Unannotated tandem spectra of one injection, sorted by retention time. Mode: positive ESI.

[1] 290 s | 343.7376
strong (>30%): 114.091 142.086 217.137 245.132 329.266
medium (5-30%): 100.075 100.111 104.052 143.089 155.118 158.100 169.134 196.133 203.121 220.147 230.197 231.116 343.741

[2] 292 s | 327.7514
strong (>30%): 114.090 142.086 188.176 217.137 245.132
medium (5-30%): 115.094 143.089 158.100 169.133 171.149 196.133 227.175 236.154 246.135 301.260
weak (<5%): 104.052 189.179 218.140

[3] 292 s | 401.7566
strong (>30%): 114.091 142.086 199.180 227.175 340.260 392.781
medium (5-30%): 143.089 185.165 197.128 213.160 266.186 296.196 320.760 341.262 359.765 379.271 383.776 393.283

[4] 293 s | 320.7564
strong (>30%): 114.090 142.086 227.175
medium (5-30%): 115.094 143.089 157.137 171.149 188.176 196.133 199.180 228.179 301.260 320.760
weak (<5%): 185.165 189.179 200.184 255.170 302.263

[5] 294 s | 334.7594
strong (>30%): 114.090 142.086 185.165 213.161 326.245
medium (5-30%): 115.094 143.089 214.164 230.197 327.249 334.763
weak (<5%): 100.075 131.128 186.168 188.176 196.134 227.176 329.266

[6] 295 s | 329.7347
strong (>30%): 114.090 142.086 185.165 213.161 326.245
medium (5-30%): 230.197
weak (<5%): 100.074 131.128 188.176 196.133 217.137 227.175 240.182 245.132

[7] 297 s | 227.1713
strong (>30%): 103.052 110.070 114.102
medium (5-30%): 95.086 96.044 104.053 105.068 107.085 109.099 112.075 115.053 124.084 129.102 134.070 135.055 135.084 136.100 164.080

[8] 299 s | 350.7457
strong (>30%): 114.090 142.086 217.137 245.132 343.282
medium (5-30%): 104.052 143.089 158.100 169.134 213.169 230.198 326.255 344.284 350.749
weak (<5%): 115.094 185.165 218.140 246.135

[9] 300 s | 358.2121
strong (>30%): 100.112 114.090 142.086
medium (5-30%): 95.047 104.052 110.070 118.068 120.083 128.106 129.102 131.085 169.132 171.149 199.181 217.137 220.088 227.174 343.282

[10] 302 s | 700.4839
strong (>30%): 358.215 700.489
medium (5-30%): 196.133 217.137 245.133 343.282 471.300
weak (<5%): 114.091 131.128 142.085 227.175 230.197 246.135 359.218 360.215 456.366 472.303 697.359

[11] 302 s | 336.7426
strong (>30%): 114.090 142.086 227.175
medium (5-30%): 100.111 185.165 199.180 213.168 230.198 326.254
weak (<5%): 131.128 188.176 196.134 217.137 245.132

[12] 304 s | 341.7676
strong (>30%): 114.090 142.086 199.180 227.175 340.260
medium (5-30%): 115.094 143.089 185.165 213.169 230.198 326.255 341.771
weak (<5%): 100.111 131.129 188.176 200.184 228.179

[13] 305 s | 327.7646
strong (>30%): 100.111 114.090 128.106 142.086 156.102 188.176 227.175
medium (5-30%): 129.109 143.089 157.137 171.149 199.180 210.149 234.184 241.191 301.260 315.276 327.768

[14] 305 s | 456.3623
strong (>30%): 100.111 114.090 134.026 142.086 341.770 343.281 456.367
medium (5-30%): 115.092 120.080 128.106 129.101 199.181 213.171 227.175 340.261 342.276 344.285 367.102

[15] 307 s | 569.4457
strong (>30%): 114.090 142.085 173.128 201.124 227.175 263.142 340.259 569.449
medium (5-30%): 150.058 196.134 199.180 264.148 314.208 341.264 343.280 453.343 463.259 566.888

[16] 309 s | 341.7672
strong (>30%): 114.090 142.086 227.175 340.259
medium (5-30%): 100.111 115.094 143.089 185.165 199.180 213.168 228.179 230.197 326.254 341.771
weak (<5%): 131.129 188.176 196.133 200.183

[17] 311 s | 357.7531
strong (>30%): 100.111 114.090 142.086
medium (5-30%): 101.114 118.068 128.106 156.101 169.134 213.170 217.137 230.197 231.153 245.132 343.282 357.757
weak (<5%): 158.100 227.175 344.285

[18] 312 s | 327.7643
strong (>30%): 100.111 114.090 128.106 142.086 156.101 227.175
medium (5-30%): 115.094 143.089 157.135 185.165 188.176 196.133 199.180 202.191 241.191 315.276 319.254 327.768

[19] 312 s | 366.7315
strong (>30%): 100.111 114.090 118.068 142.086 343.282
medium (5-30%): 129.102 130.065 185.139 201.106 227.175 245.132 249.110 277.103 284.207 327.768 340.260 358.218 366.735

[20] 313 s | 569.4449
strong (>30%): 100.110 129.102 343.284 357.755 358.257 565.418 565.915
medium (5-30%): 104.051 114.091 130.065 142.086 257.196 288.200 358.216 447.173 564.914 567.298 569.452

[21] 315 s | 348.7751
strong (>30%): 100.111 114.091 128.106 142.086 343.282
medium (5-30%): 101.114 156.102 199.180 213.170 227.176 230.198 241.191 340.262 344.285 348.779
weak (<5%): 131.129 213.196 326.255

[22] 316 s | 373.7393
strong (>30%): 100.111 114.091 142.086
medium (5-30%): 104.052 118.068 128.106 129.102 156.102 217.137 231.153 245.134 257.197 259.148 262.169 357.297 358.218 372.232 373.743

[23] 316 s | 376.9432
strong (>30%): 100.111 373.743 374.244 375.253 376.946
medium (5-30%): 114.091 118.068 129.102 142.086 217.137 231.153 245.133 357.297 358.217 369.934 370.943 372.232 374.745

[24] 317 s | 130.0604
strong (>30%): 103.054
medium (5-30%): 95.048 102.045 104.057 105.043 106.049 114.986 115.055 117.059 127.054 128.049
weak (<5%): 102.939 103.857 103.969 119.048

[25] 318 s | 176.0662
strong (>30%): 130.065
medium (5-30%): 103.053 131.068
weak (<5%): 105.044 128.050

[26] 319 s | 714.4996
strong (>30%): 714.505
medium (5-30%): 100.111 196.132 217.136 245.132 357.297 358.216 471.299
weak (<5%): 133.085 142.087 359.220 372.231 373.743 374.244 472.303 485.315 557.908 558.413

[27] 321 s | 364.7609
strong (>30%): 100.111 114.091 128.106 142.086 156.102 199.180
medium (5-30%): 101.114 120.080 227.176 241.191 245.143 262.169 340.259 354.275 364.765
weak (<5%): 131.128 200.184 355.278

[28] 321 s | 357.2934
strong (>30%): 100.111 114.090 142.086
medium (5-30%): 104.052 115.093 118.068 120.079 128.106 129.103 156.102 158.100 169.134 217.137 244.213 245.132 343.282 357.297
weak (<5%): 101.114

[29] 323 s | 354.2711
strong (>30%): 100.111 114.091 128.106 142.086
medium (5-30%): 101.114 104.052 115.094 118.068 129.103 143.089 156.101 169.134 217.137 245.132 343.281
weak (<5%): 158.100 199.180 230.198

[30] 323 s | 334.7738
strong (>30%): 100.111 114.090 128.106 142.086 156.101
medium (5-30%): 101.114 157.105 185.165 199.181 202.191 210.149 227.175 234.184 241.191 315.275 334.776
weak (<5%): 213.195 326.262

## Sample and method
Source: Photorhabdus or Xenorhabdus
Instrument: impact
Preparation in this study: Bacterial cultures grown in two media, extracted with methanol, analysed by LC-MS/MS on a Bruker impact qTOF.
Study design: A screen of 114 Photorhabdus and Xenorhabdus strains from Thailand, each extracted with methanol after growth in two different media. The aim is to profile the secondary metabolites of the strains.
Extract: methanol
Material: bacterial culture extract
Method: Bruker impact qTOF LC-MS/MS
Data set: PhotoXeno Thai screen
Keywords: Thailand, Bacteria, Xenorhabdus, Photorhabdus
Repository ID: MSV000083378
